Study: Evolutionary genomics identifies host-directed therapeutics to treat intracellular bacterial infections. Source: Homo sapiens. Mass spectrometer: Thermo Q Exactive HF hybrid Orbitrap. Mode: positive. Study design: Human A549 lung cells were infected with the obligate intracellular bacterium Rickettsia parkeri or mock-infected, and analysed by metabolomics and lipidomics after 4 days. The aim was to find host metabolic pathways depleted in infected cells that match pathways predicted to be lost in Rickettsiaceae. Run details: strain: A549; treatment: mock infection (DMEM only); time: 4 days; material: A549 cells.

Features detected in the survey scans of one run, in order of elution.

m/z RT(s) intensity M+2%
1487.1214 343 7.9e6 24
846.6361 343 7.5e6 -
676.5266 343 1.5e6 -
787.0058 343 8.4e6 -
393.2929 343 1.8e6 -
393.0542 343 1.2e6 -
1576.1492 344 9.7e6 -
730.5751 344 6.3e6 -
804.5744 344 4.4e6 -
393.0419 344 1.6e6 -
787.5358 344 1.0e7 -
786.1966 344 7.8e6 -
1518.1842 344 6.6e6 -
1498.1217 344 4.4e6 -
734.5984 344 3.4e6 -
786.2503 344 3.2e6 -
873.7046 344 2.8e6 -
809.5873 344 1.6e6 -
759.5725 344 2.2e6 -
887.7220 345 3.0e6 -
786.9723 345 3.0e6 -
808.5820 345 4.5e6 -
1524.1366 345 3.3e6 41
782.6062 346 8.2e6 -
787.8565 346 6.1e6 -
780.4726 346 2.0e6 -
1493.1757 346 2.0e6 -
674.5117 346 1.7e6 -
1516.1676 346 1.4e6 -
733.6250 346 7.2e6 -
1584.2166 346 4.0e6 -
792.8004 346 2.7e6 -
814.5584 346 1.7e6 -
793.8171 346 1.5e6 -
781.4631 346 1.4e6 -
1562.1501 347 4.1e6 -
808.6225 347 3.9e6 -
757.5933 347 3.7e6 -
1508.1649 347 2.5e6 -
1541.0959 347 1.5e6 -
1461.1040 347 1.5e6 -
1534.1814 347 7.8e6 -
631.5657 347 5.0e6 -
702.5396 347 4.3e6 -
761.5082 347 2.5e6 -
757.6254 347 1.8e6 -
743.5765 347 1.5e6 -
1511.1217 347 5.5e6 -
891.5967 347 4.8e6 -
1544.1967 347 3.5e6 -
844.6534 347 3.0e6 -
392.2278 347 1.1e6 -
1513.1387 348 6.3e6 -
1563.1543 348 5.2e6 -
778.5667 348 3.2e6 -
785.5882 348 2.2e6 -
817.5784 348 1.1e7 -
799.6345 348 2.9e6 -
632.5695 348 2.8e6 -
1515.1588 348 2.7e6 -
840.5750 348 1.7e6 -
1550.1432 348 1.5e6 -
812.1963 348 1.4e6 -
783.6432 348 1.4e6 -
1545.2013 349 3.0e6 -
1571.2034 349 1.4e6 -
809.6555 349 6.3e6 -
888.6477 349 5.2e6 -
354.2851 349 1.8e6 -
757.5583 349 1.5e6 -
1585.2136 349 1.2e6 -
1580.1981 349 7.3e6 -
1560.2000 349 6.9e6 -
1478.1177 349 5.9e6 51
1468.0704 349 4.3e6 -
802.5735 349 3.6e6 -
1542.1871 349 1.7e6 -
736.5754 349 1.3e6 -
1444.0737 350 6.5e6 34
1514.1451 350 5.0e6 -
1508.0840 350 4.0e6 -
1533.1788 350 3.0e6 -
787.6718 350 2.5e6 -
728.6034 350 1.9e6 -
850.6322 350 1.8e6 -
819.6544 350 1.7e6 -
1501.1398 350 2.3e6 -
1534.0973 350 2.2e6 -
688.5276 351 7.7e6 -
582.5097 351 6.0e6 -
718.8907 351 1.5e6 -
741.5588 351 1.2e6 -
1492.1474 351 4.8e6 -
482.4934 351 2.5e6 -
1586.2091 351 2.3e6 -
805.6429 351 1.7e6 -
1456.0730 351 2.3e6 -
719.6157 351 2.1e6 -
733.5576 351 1.7e6 -
564.5349 351 1.5e6 -
